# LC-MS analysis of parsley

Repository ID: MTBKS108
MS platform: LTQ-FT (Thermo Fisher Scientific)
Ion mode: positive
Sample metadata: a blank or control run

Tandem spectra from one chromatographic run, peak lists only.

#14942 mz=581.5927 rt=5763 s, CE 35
563.284 <1.00> | 521.416 <0.72> | 481.493 <0.62> | 564.290 <0.46> | 395.213 <0.44> | 523.519 <0.43> | 493.376 <0.39> | 537.585 <0.31> | 503.233 <0.26> | 451.281 <0.24>

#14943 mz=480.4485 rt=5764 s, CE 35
462.311 <1.00> | 463.427 <0.43> | 445.393 <0.25> | 378.811 <0.20> | 420.353 <0.20> | 422.461 <0.18> | 295.282 <0.14> | 423.377 <0.12> | 392.199 <0.10> | 353.158 <0.10>

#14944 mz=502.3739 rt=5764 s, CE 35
485.204 <1.00> | 442.056 <0.04> | 449.162 <0.04> | 456.670 <0.03>

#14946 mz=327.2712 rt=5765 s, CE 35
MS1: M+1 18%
310.155 <1.00> | 250.257 <0.08> | 282.235 <0.08> | 292.258 <0.06> | 297.044 <0.05> | 214.274 <0.04> | 228.164 <0.04> | 128.975 <0.04>

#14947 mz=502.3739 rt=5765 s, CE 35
485.286 <1.00> | 359.146 <0.07> | 475.896 <0.04> | 177.229 <0.03> | 445.370 <0.03> | 475.289 <0.03> | 457.256 <0.03>

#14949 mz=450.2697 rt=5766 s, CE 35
432.333 <1.00> | 392.468 <0.35> | 406.271 <0.22> | 407.331 <0.17> | 404.463 <0.14> | 410.188 <0.13> | 433.307 <0.13> | 251.750 <0.12> | 183.147 <0.10> | 303.280 <0.09>

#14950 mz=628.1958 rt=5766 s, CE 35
567.446 <1.00> | 609.245 <0.79> | 550.495 <0.77> | 539.495 <0.55> | 568.316 <0.54> | 610.005 <0.53> | 323.378 <0.50> | 355.111 <0.42> | 367.266 <0.40> | 591.793 <0.37>

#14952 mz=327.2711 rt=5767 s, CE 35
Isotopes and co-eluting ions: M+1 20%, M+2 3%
311.321 <1.00> | 255.201 <0.24> | 250.754 <0.16> | 252.971 <0.15> | 310.680 <0.12> | 229.173 <0.09> | 297.174 <0.07> | 137.147 <0.06> | 183.014 <0.06> | 215.194 <0.06>

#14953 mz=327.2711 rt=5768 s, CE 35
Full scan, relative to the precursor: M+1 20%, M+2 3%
310.150 <1.00> | 282.281 <0.06> | 227.814 <0.06> | 214.186 <0.05> | 292.225 <0.05> | 311.069 <0.04> | 297.106 <0.03>

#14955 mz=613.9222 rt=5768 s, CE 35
595.256 <1.00> | 305.018 <0.61> | 539.331 <0.59> | 481.180 <0.57> | 441.420 <0.57> | 553.390 <0.56> | 351.122 <0.51> | 555.634 <0.47> | 237.278 <0.47> | 521.427 <0.42>

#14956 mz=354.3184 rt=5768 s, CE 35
336.253 <1.00> | 313.252 <0.90> | 331.220 <0.24> | 295.283 <0.04> | 337.314 <0.03> | 294.001 <0.03>

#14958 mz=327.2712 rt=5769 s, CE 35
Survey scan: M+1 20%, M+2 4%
311.214 <1.00> | 255.106 <0.19> | 252.934 <0.15> | 250.877 <0.12> | 283.080 <0.10> | 183.000 <0.09> | 293.075 <0.08> | 297.084 <0.07> | 249.310 <0.06> | 180.991 <0.06>

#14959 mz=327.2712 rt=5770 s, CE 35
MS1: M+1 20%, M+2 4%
310.250 <1.00> | 311.254 <0.04> | 128.955 <0.04> | 282.226 <0.04> | 214.124 <0.04> | 228.063 <0.03> | 226.963 <0.03> | 292.135 <0.03>

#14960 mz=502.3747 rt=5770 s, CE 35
485.170 <1.00>

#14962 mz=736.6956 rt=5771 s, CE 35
648.417 <1.00> | 718.364 <0.91> | 676.481 <0.55> | 719.463 <0.42> | 508.777 <0.40> | 611.570 <0.32> | 606.856 <0.32> | 372.178 <0.31> | 665.143 <0.31> | 535.283 <0.30>

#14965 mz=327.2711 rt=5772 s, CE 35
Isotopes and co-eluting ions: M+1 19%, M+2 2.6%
311.161 <1.00> | 255.105 <0.18> | 252.966 <0.15> | 293.116 <0.12> | 283.167 <0.12> | 197.020 <0.09> | 229.123 <0.08> | 250.803 <0.07> | 137.047 <0.06> | 297.262 <0.06>

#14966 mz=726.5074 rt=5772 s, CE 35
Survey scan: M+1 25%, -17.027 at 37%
597.398 <1.00> | 708.581 <0.46> | 511.186 <0.29> | 364.408 <0.28> | 472.995 <0.26> | 707.610 <0.24> | 466.561 <0.24> | 478.225 <0.24> | 682.122 <0.22> | 709.204 <0.21>

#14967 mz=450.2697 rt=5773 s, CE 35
432.443 <1.00> | 392.131 <0.32> | 433.207 <0.30> | 195.006 <0.27> | 391.296 <0.26> | 390.338 <0.24> | 232.034 <0.19> | 388.268 <0.18> | 405.257 <0.17> | 376.705 <0.16>

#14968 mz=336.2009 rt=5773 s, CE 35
318.127 <1.00> | 319.013 <0.99> | 123.043 <0.65> | 168.969 <0.59> | 251.232 <0.52> | 115.100 <0.22> | 177.166 <0.19> | 242.836 <0.18> | 135.153 <0.17> | 201.072 <0.17>

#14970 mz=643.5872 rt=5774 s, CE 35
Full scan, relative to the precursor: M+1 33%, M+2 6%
625.460 <1.00> | 597.260 <0.26> | 393.284 <0.20> | 455.188 <0.17> | 511.281 <0.17> | 569.439 <0.17> | 239.207 <0.15> | 383.343 <0.15> | 583.487 <0.15> | 495.240 <0.15>

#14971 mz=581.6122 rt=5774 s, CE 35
563.027 <1.00> | 564.441 <0.42> | 507.266 <0.40> | 337.207 <0.33> | 521.478 <0.31> | 563.689 <0.28> | 423.291 <0.28> | 393.310 <0.26> | 367.357 <0.25> | 523.396 <0.25>

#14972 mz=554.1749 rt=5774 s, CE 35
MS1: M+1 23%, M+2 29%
535.291 <1.00> | 493.451 <0.74> | 536.234 <0.69> | 505.176 <0.53> | 495.562 <0.49> | 519.443 <0.42> | 321.337 <0.37> | 491.128 <0.36> | 337.283 <0.34> | 479.427 <0.33>

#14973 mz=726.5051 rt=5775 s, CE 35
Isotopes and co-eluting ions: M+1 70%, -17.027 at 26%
708.513 <1.00> | 597.511 <0.83> | 666.420 <0.35> | 695.174 <0.24> | 637.619 <0.23> | 709.619 <0.20> | 652.047 <0.17> | 680.521 <0.14> | 337.387 <0.13> | 505.557 <0.13>

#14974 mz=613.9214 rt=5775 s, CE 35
595.293 <1.00> | 553.476 <0.60> | 325.142 <0.33> | 596.574 <0.30> | 497.090 <0.25> | 551.286 <0.23> | 539.527 <0.23> | 467.415 <0.20> | 521.031 <0.20> | 577.244 <0.19>

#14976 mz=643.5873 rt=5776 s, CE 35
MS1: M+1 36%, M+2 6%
625.757 <1.00> | 585.450 <0.90> | 513.341 <0.70> | 626.442 <0.69> | 625.066 <0.68> | 281.065 <0.62> | 531.578 <0.53> | 539.119 <0.46> | 583.202 <0.46> | 295.272 <0.38>

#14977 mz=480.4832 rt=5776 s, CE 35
462.373 <1.00> | 463.330 <0.50> | 385.010 <0.19> | 393.157 <0.16> | 420.270 <0.15> | 294.156 <0.14> | 377.221 <0.12> | 434.533 <0.12> | 423.164 <0.12> | 438.155 <0.12>

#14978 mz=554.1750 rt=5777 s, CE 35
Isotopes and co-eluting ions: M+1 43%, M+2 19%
536.420 <1.00> | 535.378 <0.99> | 479.275 <0.98> | 493.133 <0.71> | 449.269 <0.68> | 309.118 <0.59> | 537.213 <0.53> | 381.380 <0.46> | 465.271 <0.45> | 518.106 <0.42>

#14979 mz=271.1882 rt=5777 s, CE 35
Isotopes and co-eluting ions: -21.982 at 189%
253.110 <1.00> | 158.062 <0.16> | 187.159 <0.10> | 136.846 <0.10> | 215.259 <0.07> | 173.056 <0.07> | 160.828 <0.05> | 196.121 <0.05> | 213.102 <0.05> | 182.896 <0.05>

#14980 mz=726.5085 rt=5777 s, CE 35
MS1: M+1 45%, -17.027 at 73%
709.321 <1.00> | 597.453 <0.97> | 708.509 <0.32> | 611.500 <0.27> | 677.229 <0.24> | 690.488 <0.23> | 410.505 <0.17> | 502.373 <0.17> | 642.146 <0.16> | 333.683 <0.16>

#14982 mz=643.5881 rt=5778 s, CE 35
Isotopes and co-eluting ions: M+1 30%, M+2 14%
625.544 <1.00> | 355.301 <0.45> | 585.640 <0.43> | 485.109 <0.41> | 469.923 <0.40> | 555.305 <0.36> | 626.629 <0.35> | 583.315 <0.31> | 437.102 <0.26> | 491.198 <0.24>

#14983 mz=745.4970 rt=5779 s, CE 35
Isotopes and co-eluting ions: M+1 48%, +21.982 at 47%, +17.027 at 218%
687.375 <1.00> | 727.528 <0.83> | 499.437 <0.79> | 683.506 <0.78> | 413.172 <0.65> | 643.578 <0.62> | 685.616 <0.55> | 615.021 <0.51> | 271.267 <0.46> | 709.568 <0.45>

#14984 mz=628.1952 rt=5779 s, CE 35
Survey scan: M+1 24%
609.479 <1.00> | 349.283 <0.54> | 253.103 <0.43> | 597.334 <0.40> | 491.146 <0.39> | 610.415 <0.37> | 611.145 <0.33> | 370.741 <0.32> | 354.901 <0.31> | 392.902 <0.28>

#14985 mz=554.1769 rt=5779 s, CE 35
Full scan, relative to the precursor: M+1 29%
535.374 <1.00> | 493.278 <0.48> | 536.405 <0.45> | 465.286 <0.39> | 479.299 <0.32> | 309.312 <0.26> | 505.231 <0.25> | 491.364 <0.25> | 381.452 <0.24> | 255.283 <0.23>

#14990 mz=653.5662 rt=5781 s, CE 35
635.681 <1.00> | 383.457 <0.47> | 593.338 <0.31> | 635.039 <0.29> | 403.475 <0.22> | 505.360 <0.17> | 523.262 <0.14> | 435.387 <0.13> | 215.242 <0.13> | 636.675 <0.12>

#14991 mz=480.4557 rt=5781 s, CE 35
420.323 <1.00> | 462.382 <0.89> | 463.300 <0.39> | 439.234 <0.36> | 379.319 <0.29> | 165.106 <0.27> | 294.140 <0.26> | 423.415 <0.26> | 345.145 <0.22> | 321.355 <0.19>

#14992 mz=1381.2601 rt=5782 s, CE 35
1092.469 <1.00> | 1201.618 <0.93> | 865.112 <0.47> | 1274.431 <0.39>

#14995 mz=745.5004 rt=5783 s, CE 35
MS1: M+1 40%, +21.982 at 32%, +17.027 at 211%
727.513 <1.00> | 685.542 <0.35> | 557.544 <0.34> | 669.807 <0.30> | 671.435 <0.30> | 573.601 <0.22> | 647.160 <0.21> | 553.389 <0.21> | 701.474 <0.20> | 699.004 <0.20>

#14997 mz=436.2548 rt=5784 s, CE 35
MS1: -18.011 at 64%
418.385 <1.00> | 419.373 <0.16> | 347.813 <0.16> | 417.351 <0.14> | 320.045 <0.10> | 401.269 <0.08> | 376.223 <0.08> | 379.426 <0.07> | 263.176 <0.07> | 266.238 <0.05>

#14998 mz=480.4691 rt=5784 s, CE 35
462.261 <1.00> | 463.314 <0.43> | 444.873 <0.43> | 420.446 <0.41> | 308.383 <0.37> | 423.256 <0.34> | 421.349 <0.30> | 434.334 <0.29> | 237.291 <0.25> | 422.365 <0.21>

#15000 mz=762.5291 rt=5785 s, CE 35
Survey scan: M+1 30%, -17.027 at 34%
744.224 <1.00> | 716.326 <0.36> | 744.919 <0.25> | 542.863 <0.24> | 351.974 <0.22> | 632.649 <0.20> | 494.718 <0.19> | 658.673 <0.19> | 574.255 <0.17> | 336.402 <0.16>

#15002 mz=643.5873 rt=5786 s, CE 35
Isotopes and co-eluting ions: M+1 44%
626.434 <1.00> | 627.301 <0.66> | 459.221 <0.60> | 393.127 <0.45> | 341.099 <0.45> | 557.681 <0.38> | 383.779 <0.36> | 556.581 <0.33> | 545.884 <0.25> | 600.681 <0.24>

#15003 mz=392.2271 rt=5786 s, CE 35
374.342 <1.00> | 148.849 <0.24> | 375.177 <0.23> | 315.239 <0.17> | 150.892 <0.17> | 239.137 <0.13> | 123.004 <0.09> | 348.282 <0.09> | 280.038 <0.09> | 377.451 <0.07>

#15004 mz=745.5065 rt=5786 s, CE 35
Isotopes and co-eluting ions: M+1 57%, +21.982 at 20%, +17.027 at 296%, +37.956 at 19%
727.452 <1.00> | 685.650 <0.37> | 361.385 <0.22> | 657.198 <0.15> | 687.552 <0.14> | 557.708 <0.14> | 669.448 <0.13> | 701.087 <0.12> | 686.452 <0.11> | 480.716 <0.11>

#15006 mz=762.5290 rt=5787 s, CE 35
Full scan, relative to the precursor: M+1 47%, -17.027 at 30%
370.433 <1.00> | 727.011 <0.92> | 744.888 <0.92> | 559.291 <0.84> | 630.336 <0.69> | 718.278 <0.66> | 664.577 <0.64> | 675.357 <0.63> | 576.700 <0.63> | 616.433 <0.62>

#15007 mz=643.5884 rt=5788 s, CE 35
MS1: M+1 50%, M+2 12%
626.404 <1.00> | 609.090 <0.46> | 459.273 <0.32> | 222.992 <0.22> | 570.685 <0.16> | 582.277 <0.15> | 590.503 <0.13> | 220.915 <0.13> | 254.158 <0.13> | 557.458 <0.13>

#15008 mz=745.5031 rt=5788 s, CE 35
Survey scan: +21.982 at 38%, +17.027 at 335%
727.330 <1.00> | 685.485 <0.77> | 709.282 <0.38> | 657.823 <0.35> | 727.989 <0.32> | 493.231 <0.28> | 645.336 <0.28> | 485.359 <0.27> | 505.808 <0.25> | 573.599 <0.24>

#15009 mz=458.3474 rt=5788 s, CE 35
441.299 <1.00> | 440.318 <0.53> | 384.275 <0.13> | 347.169 <0.10> | 168.938 <0.07> | 427.126 <0.07> | 315.239 <0.07> | 408.849 <0.06> | 415.376 <0.06> | 413.240 <0.06>

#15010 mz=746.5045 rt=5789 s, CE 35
728.963 <1.00> | 692.775 <0.19> | 587.204 <0.17> | 383.349 <0.16> | 634.331 <0.15> | 516.362 <0.15> | 688.542 <0.15> | 404.187 <0.15> | 684.519 <0.14> | 700.939 <0.13>

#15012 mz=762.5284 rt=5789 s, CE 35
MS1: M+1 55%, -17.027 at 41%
702.214 <1.00> | 744.592 <0.90> | 671.412 <0.46> | 716.737 <0.33> | 261.265 <0.32> | 702.840 <0.31> | 437.366 <0.30> | 573.715 <0.30> | 603.854 <0.30> | 646.358 <0.29>

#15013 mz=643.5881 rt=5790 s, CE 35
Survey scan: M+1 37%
626.617 <1.00> | 459.254 <0.32> | 627.697 <0.28> | 583.709 <0.25> | 608.722 <0.24> | 584.549 <0.16> | 555.893 <0.12> | 603.427 <0.12> | 421.311 <0.11> | 391.313 <0.10>

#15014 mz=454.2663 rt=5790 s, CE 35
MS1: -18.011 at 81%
436.384 <1.00> | 437.270 <0.35> | 423.206 <0.32> | 408.124 <0.29> | 396.233 <0.29> | 349.910 <0.28> | 380.217 <0.27> | 418.686 <0.26> | 139.035 <0.23> | 398.461 <0.21>

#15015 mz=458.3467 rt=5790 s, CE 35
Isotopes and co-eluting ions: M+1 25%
441.344 <1.00> | 440.486 <0.43> | 409.143 <0.11> | 347.127 <0.09> | 326.320 <0.08> | 427.021 <0.06> | 401.316 <0.05> | 331.320 <0.04> | 269.291 <0.04> | 325.325 <0.04>

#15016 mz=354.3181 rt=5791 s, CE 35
313.170 <1.00> | 331.206 <0.30> | 295.238 <0.10> | 318.349 <0.08> | 278.097 <0.03>

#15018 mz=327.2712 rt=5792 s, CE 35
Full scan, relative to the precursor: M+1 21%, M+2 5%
310.219 <1.00> | 250.206 <0.07> | 214.228 <0.06> | 249.182 <0.05> | 292.218 <0.04> | 282.153 <0.04> | 228.155 <0.03>

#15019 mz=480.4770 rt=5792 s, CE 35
463.320 <1.00> | 462.246 <0.57> | 351.360 <0.30> | 418.398 <0.25> | 439.057 <0.21> | 437.460 <0.18> | 444.529 <0.18> | 420.363 <0.17> | 451.095 <0.14> | 455.783 <0.14>

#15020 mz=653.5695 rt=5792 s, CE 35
635.553 <1.00> | 383.391 <0.11> | 593.438 <0.11> | 369.262 <0.10> | 347.305 <0.09> | 437.241 <0.09> | 465.394 <0.09> | 322.949 <0.08> | 325.129 <0.08> | 403.331 <0.07>

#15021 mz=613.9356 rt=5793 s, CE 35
595.372 <1.00> | 555.171 <0.67> | 483.272 <0.49> | 367.184 <0.45> | 596.434 <0.41> | 427.330 <0.39> | 267.272 <0.36> | 385.227 <0.33> | 365.405 <0.32> | 495.529 <0.31>

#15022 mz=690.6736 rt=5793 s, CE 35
672.417 <1.00> | 654.315 <0.34> | 673.282 <0.25> | 637.262 <0.21> | 655.684 <0.19> | 645.023 <0.15> | 646.352 <0.14> | 621.456 <0.13> | 631.418 <0.12> | 575.725 <0.11>

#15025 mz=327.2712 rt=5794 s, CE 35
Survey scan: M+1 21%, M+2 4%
311.098 <1.00> | 255.093 <0.27> | 252.937 <0.25> | 251.029 <0.11> | 229.121 <0.11> | 297.187 <0.09> | 283.149 <0.08> | 197.117 <0.07> | 181.018 <0.07> | 312.326 <0.07>

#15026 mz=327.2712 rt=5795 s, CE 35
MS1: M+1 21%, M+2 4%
310.168 <1.00> | 250.306 <0.08> | 311.070 <0.06> | 227.999 <0.04> | 143.116 <0.04> | 214.129 <0.04> | 297.304 <0.03> | 140.983 <0.03>
